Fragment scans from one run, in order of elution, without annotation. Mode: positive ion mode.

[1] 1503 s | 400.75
strong (>30%): 283.2638 311.2941 57.0683 327.0808 109.0982 311.3015 327.0758 284.2641 399.1846 184.8855

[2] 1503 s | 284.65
strong (>30%): 279.0903 57.0683 57.0704 266.9986 250.9652 201.0440 279.0949 71.0847 55.0524 102.0927

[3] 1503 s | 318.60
strong (>30%): 161.0926 312.3600 312.3228 135.0423 311.1653
medium (5-30%): 311.2966 313.3607 313.3284 57.0683 162.0991

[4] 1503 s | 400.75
strong (>30%): 283.2567 283.2614 164.9209 327.0681 311.2916 184.8817 311.2966 283.2685 327.0783 184.8855

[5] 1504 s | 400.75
strong (>30%): 283.2640 109.0983 311.2894 283.2687 399.1793 311.2993 327.0735 385.3008 283.2569 399.1849

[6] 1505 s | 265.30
strong (>30%): 256.2637
medium (5-30%): 57.0684 257.2692 257.2647 88.0729 102.0886 256.2839 71.0848 257.2737 55.0525

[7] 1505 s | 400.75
strong (>30%): 283.2593 283.2640 327.0735 184.8876 327.0811 381.2581 164.9174 311.2943 311.2894 311.3042

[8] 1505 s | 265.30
strong (>30%): 256.2611 256.2656 57.0694
medium (5-30%): 57.0672 88.0741 257.2666 257.2621 71.0835 102.0884 257.2576

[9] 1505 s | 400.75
strong (>30%): 283.2636 283.2684 399.1788 327.0807 283.2566 311.2939 184.8854 109.0996 399.1704 373.2307

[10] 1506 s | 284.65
strong (>30%): 57.0683 266.9962 201.0459 57.0704 250.9628 279.0948 279.0901 55.0524 69.0670 201.0419

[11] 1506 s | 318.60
strong (>30%): 161.0943 312.3623 312.3326 135.0422 311.1651 311.2914 313.3680 57.0683
medium (5-30%): 313.3282 60.0795

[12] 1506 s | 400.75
strong (>30%): 283.2589 283.2636 311.2914 311.2964 399.1788 184.8854 327.0756 399.1872 327.0680 373.2361

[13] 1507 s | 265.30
strong (>30%): 256.2634
medium (5-30%): 57.0683 257.2643 88.0728 88.0754 257.2689 102.0898 71.0823 256.2948 257.2779

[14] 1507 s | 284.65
strong (>30%): 57.0694 201.0439 250.9673 266.9962 279.0901 109.1011 69.0670 55.0534 282.2722 89.0583

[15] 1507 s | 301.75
strong (>30%): 161.0943 135.0406 135.0438
medium (5-30%): 135.0373 135.0471 161.1032 57.0683 91.0526 164.9190 135.0504

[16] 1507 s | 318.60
strong (>30%): 161.0943 312.3276 312.3623 312.3425 135.0438
medium (5-30%): 311.2914 313.3580 311.1676 313.3282 57.0683

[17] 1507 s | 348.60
strong (>30%): 210.1089 98.9834 340.3900 340.3977 327.0782 57.0662 57.0694 326.9639 326.9588 235.0448

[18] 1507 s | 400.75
strong (>30%): 283.2636 327.0731 311.2914 95.0854 327.0909 109.0996 373.2253 73.0438 57.0672 164.9154

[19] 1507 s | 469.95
strong (>30%): 443.1825 387.1129 457.3312 459.1763 457.3492 443.3273 439.1959 164.9172
medium (5-30%): 458.3435 383.1348

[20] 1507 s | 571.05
strong (>30%): 523.3438 499.2433 133.0836 531.3320 89.0570 555.3057 539.3123
medium (5-30%): 524.3431 531.2479 531.3159

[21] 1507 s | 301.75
strong (>30%): 161.0943 135.0455 135.0406
medium (5-30%): 177.0506 91.0512 109.0982 57.0672 294.2434 95.0827 55.0534

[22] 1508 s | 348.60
strong (>30%): 210.1109 340.3951 326.9614 326.9715 327.0756 57.0694 340.3874 235.0513 327.0807 327.0705

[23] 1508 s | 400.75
strong (>30%): 283.2589 311.2939 57.0683 283.2660 399.1844 373.2361 327.0756 164.9190 373.2415 164.9136

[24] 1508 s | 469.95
strong (>30%): 443.1884 387.1101 457.3342 443.2061 459.1824 458.3435 443.3391 327.0756 388.1189 383.1431

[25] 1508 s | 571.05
strong (>30%): 523.3342 531.3256 499.2433
medium (5-30%): 524.3366 142.9374 539.3156 515.2599 547.2305 555.2826 531.2415

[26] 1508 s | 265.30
strong (>30%): 256.2633 57.0683
medium (5-30%): 257.2643 257.2711 88.0741 102.0898 102.0927 71.0835 256.2925 121.1004

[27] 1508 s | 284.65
strong (>30%): 57.0694 201.0459 69.0694 279.0971 266.9962 267.0008 250.9650 89.0583 95.0840 55.0524

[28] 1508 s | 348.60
strong (>30%): 210.1089 340.3925 326.9588 326.9639 327.0807 57.0694 326.9740 235.0491 326.9690 235.0534

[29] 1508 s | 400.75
strong (>30%): 373.2334 283.2613 311.2914 57.0683 327.0807 109.0996 399.1816 164.9172 69.0659 184.8854

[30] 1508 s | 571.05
strong (>30%): 523.3470 524.3366 133.0852 499.2401 555.3024 539.3156
medium (5-30%): 531.3191 142.9341 531.2349 533.2656

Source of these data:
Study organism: Water
Study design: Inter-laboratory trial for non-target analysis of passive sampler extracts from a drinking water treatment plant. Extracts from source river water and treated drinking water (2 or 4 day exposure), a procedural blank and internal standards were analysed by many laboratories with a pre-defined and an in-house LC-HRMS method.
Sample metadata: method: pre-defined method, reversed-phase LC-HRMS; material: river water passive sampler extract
